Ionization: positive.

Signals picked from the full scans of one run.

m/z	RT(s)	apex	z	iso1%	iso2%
291.276	904	2.8e1	-	-	-
548.523	904	2.3e1	-	-	-
258.918	904	1.3e1	-	-	-
630.606	905	1.3e1	-	-	-
183.962	905	1.0e1	-	-	-
928.221	905	8.1e0	-	-	-
291.267	905	2.4e1	-	-	-
547.516	905	1.1e1	-	-	-
302.984	906	2.3e1	-	-	-
608.623	906	1.9e1	-	-	-
566.563	906	1.9e1	-	-	-
632.609	906	1.5e1	-	-	-
539.533	906	9.1e0	-	-	-
535.501	906	1.1e1	-	-	-
633.612	906	1.1e1	-	-	-
661.675	906	1.0e1	-	-	-
165.995	907	4.5e1	-	-	-
167.993	907	1.2e1	-	-	-
239.236	907	7.1e0	-	-	-
160.987	907	6.1e0	-	-	-
522.507	907	2.6e1	-	-	-
508.492	907	2.1e1	-	-	-
520.488	907	1.7e1	-	-	-
103.962	907	1.2e1	-	-	-
102.507	907	8.7e0	-	-	-
629.173	907	6.1e0	-	-	-
100.960	908	2.2e1	-	-	-
586.557	908	1.0e1	-	-	-
142.990	908	3.3e1	-	-	-
138.983	908	2.9e1	-	-	-
117.963	908	2.2e1	-	-	-
578.569	908	1.7e1	-	-	-
622.619	908	1.4e1	-	-	-
481.458	908	6.1e0	-	-	-
223.989	909	5.0e1	-	-	-
156.994	909	2.1e1	-	-	-
302.903	909	1.6e1	-	-	-
125.976	909	1.1e1	-	-	-
623.636	909	9.1e0	-	-	-
595.623	909	1.0e1	-	-	-
147.957	909	9.1e0	-	-	-
138.980	910	2.7e1	-	-	-
114.019	910	2.6e1	-	-	-
662.668	910	1.3e1	-	-	-
246.884	910	1.2e1	-	-	-
649.654	910	8.1e0	-	-	-
447.258	910	2.6e1	-	-	-
512.516	910	2.0e1	-	-	-
435.256	910	8.1e0	-	-	-
495.480	910	7.1e0	-	-	-
538.538	911	3.4e1	-	-	-
636.641	911	2.2e1	-	-	-
163.991	911	8.0e0	-	-	-
102.096	911	6.9e0	-	-	-
145.960	911	4.7e1	-	-	-
124.967	912	1.2e1	-	-	-
581.593	912	1.2e1	-	-	-
486.514	912	9.6e0	-	-	-
338.347	912	2.5e1	-	-	-
610.628	912	2.0e1	-	-	-
543.218	912	2.0e1	-	-	-
560.532	912	2.0e1	-	-	-
101.967	912	1.2e1	-	-	-
113.518	912	9.0e0	-	-	-
547.515	912	8.1e0	-	-	-
101.510	913	4.0e1	-	-	-
536.527	913	2.9e1	-	-	-
534.511	913	2.3e1	-	-	-
137.969	913	1.7e1	-	-	-
616.589	913	1.5e1	-	-	-
658.623	913	1.3e1	-	-	-
521.498	913	1.0e1	-	-	-
186.984	913	5.4e1	-	-	-
548.520	913	2.3e1	-	-	-
156.997	913	1.6e1	-	-	-
638.653	913	1.6e1	-	-	-
131.536	913	1.0e1	-	-	-
111.282	913	9.9e0	-	-	-
103.959	914	1.7e1	-	-	-
541.215	914	4.9e1	-	-	-
589.256	914	4.8e1	-	-	-
138.983	914	3.1e1	-	-	-
146.986	914	2.6e1	-	-	-
110.021	914	2.3e1	-	-	-
467.279	914	2.3e1	-	-	-
650.651	914	2.0e1	-	-	-
494.796	914	1.8e1	-	-	-
258.910	914	1.6e1	-	-	-
101.011	915	3.3e1	-	-	-
114.016	915	2.5e1	-	-	-
690.687	915	1.5e1	-	-	-
393.212	915	2.7e1	-	-	-
549.518	915	1.3e1	-	-	-
579.577	915	1.2e1	-	-	-
540.554	916	2.1e1	-	-	-
241.893	916	1.8e1	-	-	-
482.498	916	1.2e1	-	-	-
608.619	916	2.7e1	-	-	-
550.549	916	2.3e1	-	-	-
590.573	916	2.1e1	-	-	-
